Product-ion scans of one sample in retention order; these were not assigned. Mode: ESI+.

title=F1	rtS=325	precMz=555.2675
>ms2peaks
62.0838 Th / 19.1
95.9735 Th / 19.1
119.0253 Th / 19.1
132.0801 Th / 38.2
142.0140 Th / 19.1
152.0255 Th / 19.1
154.0613 Th / 100.0
157.0446 Th / 19.1
170.0415 Th / 57.3
187.0329 Th / 19.1
218.1386 Th / 38.2
285.1372 Th / 95.5
287.1675 Th / 38.2
301.1124 Th / 38.2
377.1978 Th / 38.2
414.1756 Th / 38.2
416.2087 Th / 38.2
464.2942 Th / 76.4

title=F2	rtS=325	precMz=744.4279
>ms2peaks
50.0809 Th / 33.3
102.8953 Th / 33.3
141.1494 Th / 33.3
154.0631 Th / 66.7
155.9580 Th / 33.3
163.1435 Th / 33.3
166.7987 Th / 33.3
175.0367 Th / 33.3
229.2571 Th / 33.3
244.9505 Th / 33.3
277.2521 Th / 33.3
285.1467 Th / 33.3
323.0916 Th / 33.3
330.0860 Th / 33.3
372.6913 Th / 33.3
415.9679 Th / 33.3
740.0789 Th / 66.7
744.4362 Th / 100.0

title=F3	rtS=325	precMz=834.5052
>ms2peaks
72.9615 Th / 50.0
170.0396 Th / 50.0
210.8812 Th / 50.0
285.1420 Th / 50.0
299.2691 Th / 50.0
301.0734 Th / 50.0
355.0767 Th / 50.0
410.0416 Th / 50.0
439.1466 Th / 50.0
454.2619 Th / 100.0
461.0657 Th / 50.0
481.2838 Th / 50.0
507.4925 Th / 50.0
524.9677 Th / 50.0
548.8126 Th / 50.0
550.0249 Th / 50.0
676.7998 Th / 50.0
703.3538 Th / 50.0

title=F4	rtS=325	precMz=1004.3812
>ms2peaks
51.9145 Th / 10.2
153.8120 Th / 10.2
160.1969 Th / 10.2
171.7961 Th / 10.2
188.7937 Th / 10.2
301.0953 Th / 10.2
330.0783 Th / 10.2
356.8240 Th / 10.2
359.0681 Th / 10.2
363.9259 Th / 10.2
389.1033 Th / 10.2
395.2903 Th / 10.2
397.9885 Th / 10.2
479.4633 Th / 10.2
497.3649 Th / 30.7
501.0670 Th / 10.2
834.5019 Th / 20.5
1004.3667 Th / 100.0

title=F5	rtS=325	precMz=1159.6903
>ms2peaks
183.1896 Th / 17.6
194.7802 Th / 8.8
224.9388 Th / 8.8
240.7827 Th / 8.8
256.8819 Th / 8.8
257.8356 Th / 8.8
265.2195 Th / 8.8
285.1420 Th / 17.6
288.9636 Th / 17.6
327.3901 Th / 17.6
520.5944 Th / 17.6
685.4999 Th / 17.6
759.2333 Th / 17.6
790.0425 Th / 17.6
1004.3756 Th / 26.4
1019.4548 Th / 17.6
1144.1802 Th / 17.6
1159.6774 Th / 100.0

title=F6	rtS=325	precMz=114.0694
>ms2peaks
41.0397 Th / 14.1
42.0369 Th / 6.1
43.0314 Th / 28.3
43.9209 Th / 14.1
44.0514 Th / 100.0
47.0550 Th / 6.1
48.9340 Th / 6.1
52.0291 Th / 6.1
53.0160 Th / 6.1
54.0494 Th / 6.1
55.0541 Th / 6.1
56.0282 Th / 6.1
57.9109 Th / 6.1
58.9800 Th / 6.1
62.9997 Th / 6.1
72.0450 Th / 7.1
72.9724 Th / 14.1
74.9327 Th / 7.1

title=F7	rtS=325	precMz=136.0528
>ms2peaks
41.9986 Th / 17.1
43.0092 Th / 17.1
46.0577 Th / 17.1
46.9962 Th / 17.1
47.9305 Th / 17.1
48.0522 Th / 17.1
50.9510 Th / 17.1
54.0649 Th / 17.1
56.9015 Th / 17.1
65.0462 Th / 20.0
77.0397 Th / 20.0
91.0557 Th / 100.0
92.0198 Th / 20.0
93.8869 Th / 20.0
94.0449 Th / 20.0
109.0155 Th / 40.0
114.8826 Th / 20.0
119.0439 Th / 40.0

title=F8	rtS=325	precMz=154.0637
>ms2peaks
42.9411 Th / 85.7
43.9107 Th / 85.7
44.9184 Th / 85.7
45.0325 Th / 85.7
46.9230 Th / 85.7
49.0639 Th / 85.7
53.0385 Th / 85.7
56.0850 Th / 100.0
68.0359 Th / 100.0
70.0455 Th / 100.0
91.0571 Th / 100.0
97.9790 Th / 100.0
109.0126 Th / 100.0
122.9845 Th / 100.0
136.0523 Th / 100.0
137.0656 Th / 100.0
142.8814 Th / 100.0
146.0078 Th / 100.0

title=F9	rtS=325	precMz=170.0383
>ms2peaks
55.0447 Th / 6.5
55.9808 Th / 13.0
56.9545 Th / 6.5
73.0589 Th / 6.5
81.0439 Th / 6.5
81.8862 Th / 6.5
82.0719 Th / 6.5
83.0590 Th / 13.0
84.0791 Th / 6.5
93.0635 Th / 6.5
96.0549 Th / 6.5
107.0523 Th / 6.5
109.0698 Th / 6.5
110.0746 Th / 100.0
124.0889 Th / 13.0
135.0656 Th / 13.0
142.0846 Th / 6.5
151.0500 Th / 6.5

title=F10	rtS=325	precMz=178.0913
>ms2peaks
43.9442 Th / 3.1
44.0505 Th / 3.6
77.0410 Th / 3.1
77.9242 Th / 3.1
89.0155 Th / 3.6
105.0637 Th / 3.6
108.0463 Th / 10.9
109.0845 Th / 7.3
120.0581 Th / 7.3
132.0932 Th / 3.6
133.0917 Th / 70.0
134.0972 Th / 7.3
135.1391 Th / 3.6
150.0567 Th / 7.3
160.0798 Th / 14.6
170.1206 Th / 3.6
172.8720 Th / 3.6
178.0920 Th / 100.0

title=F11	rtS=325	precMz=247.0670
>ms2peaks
57.0341 Th / 3.2
75.0446 Th / 1.5
80.9756 Th / 5.4
98.9873 Th / 100.0
173.0254 Th / 1.1

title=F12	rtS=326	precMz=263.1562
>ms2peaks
44.0505 Th / 3.9
90.0581 Th / 38.5
132.0819 Th / 100.0

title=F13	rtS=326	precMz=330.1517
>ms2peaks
73.0288 Th / 1.3
85.0290 Th / 1.5
90.0567 Th / 29.4
132.0819 Th / 100.0

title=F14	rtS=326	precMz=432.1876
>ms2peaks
152.0275 Th / 7.1
170.0381 Th / 100.0
239.0982 Th / 2.7
265.0872 Th / 5.5
283.0910 Th / 5.9

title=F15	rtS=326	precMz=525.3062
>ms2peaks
132.0819 Th / 100.0
170.0344 Th / 1.5
263.1550 Th / 23.8

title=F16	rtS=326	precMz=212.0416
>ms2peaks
45.0334 Th / 15.7
47.0502 Th / 15.7
54.9885 Th / 15.7
60.9771 Th / 15.7
78.9261 Th / 15.7
98.9790 Th / 100.0
109.9964 Th / 31.5
131.9753 Th / 13.5
132.8745 Th / 13.5
133.9459 Th / 13.5
134.1021 Th / 13.5
134.9840 Th / 13.5
136.0589 Th / 13.5
137.9390 Th / 13.5
148.0082 Th / 13.5
152.0153 Th / 31.5
179.1439 Th / 15.7
197.0999 Th / 15.7

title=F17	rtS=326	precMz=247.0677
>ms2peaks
57.0341 Th / 2.8
75.0458 Th / 2.8
80.9756 Th / 3.8
98.9873 Th / 100.0

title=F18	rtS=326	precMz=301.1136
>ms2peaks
44.9486 Th / 1.7
57.0341 Th / 5.0
71.9102 Th / 3.3
75.0458 Th / 1.7
80.9743 Th / 18.7
97.9915 Th / 1.7
98.9859 Th / 100.0
114.0706 Th / 3.3
115.9803 Th / 1.7
126.0362 Th / 5.0
128.0049 Th / 1.7
130.0803 Th / 3.3
132.0819 Th / 3.3
152.0257 Th / 15.4
154.9788 Th / 1.7
158.0450 Th / 1.7
170.0326 Th / 15.9
194.0438 Th / 3.3

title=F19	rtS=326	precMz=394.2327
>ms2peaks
89.0301 Th / 6.8
132.0819 Th / 100.0
152.0275 Th / 20.5
157.0307 Th / 6.8
170.0344 Th / 6.8
179.0160 Th / 6.8
235.2823 Th / 6.8
239.7397 Th / 5.8
240.8289 Th / 5.8
242.1699 Th / 5.8
243.8129 Th / 5.8
244.9422 Th / 5.8
245.0477 Th / 6.8
245.9197 Th / 5.8
257.2090 Th / 6.8
375.2113 Th / 6.8
377.2748 Th / 6.8
387.4508 Th / 6.8

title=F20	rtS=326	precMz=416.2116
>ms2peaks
71.0867 Th / 1.3
132.0803 Th / 1.3
136.0507 Th / 29.1
152.0257 Th / 1.3
154.0634 Th / 100.0
170.0381 Th / 8.9
223.1217 Th / 4.9
249.1080 Th / 1.3
250.0027 Th / 7.8
267.1184 Th / 1.9
285.0120 Th / 1.3
285.1259 Th / 1.3
306.0371 Th / 3.2
324.0326 Th / 1.3

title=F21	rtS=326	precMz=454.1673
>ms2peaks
98.9873 Th / 2.2
105.0824 Th / 2.2
132.0787 Th / 2.2
136.0670 Th / 2.2
139.8321 Th / 2.2
146.9160 Th / 2.2
147.1018 Th / 2.2
149.8175 Th / 2.2
154.0616 Th / 21.0
170.0363 Th / 6.6
192.0209 Th / 100.0
237.0706 Th / 4.4
281.0659 Th / 4.4
304.0073 Th / 4.4
305.0815 Th / 4.4
306.0297 Th / 4.4
323.0846 Th / 30.1
362.0014 Th / 4.4

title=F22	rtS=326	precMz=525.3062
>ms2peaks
132.0819 Th / 100.0
263.1550 Th / 29.8

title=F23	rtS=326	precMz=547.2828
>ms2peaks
93.0052 Th / 1.9
132.0803 Th / 36.0
136.0523 Th / 7.5
154.0634 Th / 100.0
170.0344 Th / 19.6
223.1239 Th / 3.8
249.9916 Th / 5.6
263.1573 Th / 12.9
267.1138 Th / 24.4
285.1330 Th / 57.7
306.0273 Th / 19.8
324.0427 Th / 19.5
362.1753 Th / 9.4
380.1821 Th / 16.1
398.1883 Th / 11.4
416.1005 Th / 3.8
416.2095 Th / 7.5
419.0959 Th / 3.8

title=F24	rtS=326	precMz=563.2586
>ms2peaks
152.0327 Th / 1.3
154.0668 Th / 1.9
170.0399 Th / 100.0
265.0804 Th / 3.7
283.0910 Th / 22.9
285.1401 Th / 1.9
301.1032 Th / 24.1
324.0326 Th / 1.3
378.1489 Th / 7.3
390.1720 Th / 1.3
396.1577 Th / 9.8
398.0957 Th / 1.3
414.1706 Th / 5.0
432.1865 Th / 4.0

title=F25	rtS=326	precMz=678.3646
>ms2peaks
132.0787 Th / 2.5
154.0616 Th / 16.8
170.0344 Th / 28.5
250.0027 Th / 2.5
263.1573 Th / 2.5
265.0872 Th / 2.5
283.0816 Th / 3.8
285.1401 Th / 100.0
301.1105 Th / 5.1
306.0273 Th / 2.5
324.0402 Th / 3.8
378.1461 Th / 3.8
396.1689 Th / 3.8
398.0901 Th / 5.1
416.0948 Th / 20.8
416.2152 Th / 17.5
529.1597 Th / 6.3
547.1785 Th / 11.2

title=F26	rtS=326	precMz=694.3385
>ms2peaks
44.0505 Th / 1.4
133.0852 Th / 2.9
154.0651 Th / 2.9
170.0363 Th / 86.6
285.1472 Th / 5.8
300.1918 Th / 2.9
301.1129 Th / 100.0
339.0681 Th / 2.9
378.1434 Th / 4.3
396.1633 Th / 2.9
414.1763 Th / 7.2
416.1063 Th / 2.9
416.2209 Th / 2.9
432.1806 Th / 42.8
470.1548 Th / 2.9
547.1588 Th / 4.3
563.2554 Th / 10.0
601.2241 Th / 2.9

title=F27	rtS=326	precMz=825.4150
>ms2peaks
170.0418 Th / 6.1
301.1081 Th / 24.8
302.1063 Th / 1.4
414.1763 Th / 1.4
430.9253 Th / 1.4
432.1894 Th / 100.0
545.2505 Th / 2.1
563.2587 Th / 21.1
694.3456 Th / 2.1

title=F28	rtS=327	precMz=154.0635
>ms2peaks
45.9081 Th / 50.0
61.9412 Th / 50.0
68.0278 Th / 50.0
70.0420 Th / 75.0
73.0349 Th / 25.0
88.0581 Th / 25.0
91.0598 Th / 25.0
94.0627 Th / 25.0
94.9055 Th / 25.0
95.0398 Th / 75.0
96.0481 Th / 25.0
98.0625 Th / 25.0
112.0637 Th / 100.0
118.0646 Th / 50.0
119.0746 Th / 50.0
136.0507 Th / 100.0
137.0607 Th / 100.0
147.0677 Th / 50.0

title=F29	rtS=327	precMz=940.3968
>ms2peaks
116.0500 Th / 12.1
132.0771 Th / 18.1
146.0979 Th / 12.1
150.9879 Th / 12.1
170.0345 Th / 43.1
192.9413 Th / 12.1
218.0436 Th / 12.1
222.9308 Th / 12.1
226.9313 Th / 12.1
231.8481 Th / 12.1
251.0705 Th / 12.1
285.1378 Th / 12.1
416.2182 Th / 34.5
547.1688 Th / 48.3
547.2938 Th / 40.5
678.2462 Th / 100.0
678.3669 Th / 24.1
809.3267 Th / 18.1

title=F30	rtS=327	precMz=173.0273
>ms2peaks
40.9623 Th / 2.6
44.0524 Th / 2.6
55.0531 Th / 1.7
56.9641 Th / 1.7
67.0541 Th / 2.6
68.0521 Th / 2.6
70.0667 Th / 100.0
75.9446 Th / 1.7
80.9781 Th / 2.6
83.0604 Th / 1.7
98.9888 Th / 5.5
112.9253 Th / 2.6
116.0681 Th / 1.7
127.0432 Th / 1.7

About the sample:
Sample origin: Homo sapiens
Instrument: ABI Sciex 6600 TripleTOF
Material: breast cancer cells
Genotype: YEATS5 knockdown
Strain: MCF-7
Run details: chromatography: Reversed phase; ACQUITY UPLC BEH Amide (100 x 2.1mm,1.7um)
Study: Untargeted metabolomic profile in control and YEATS4 knockdown MCF-7 cells
Repository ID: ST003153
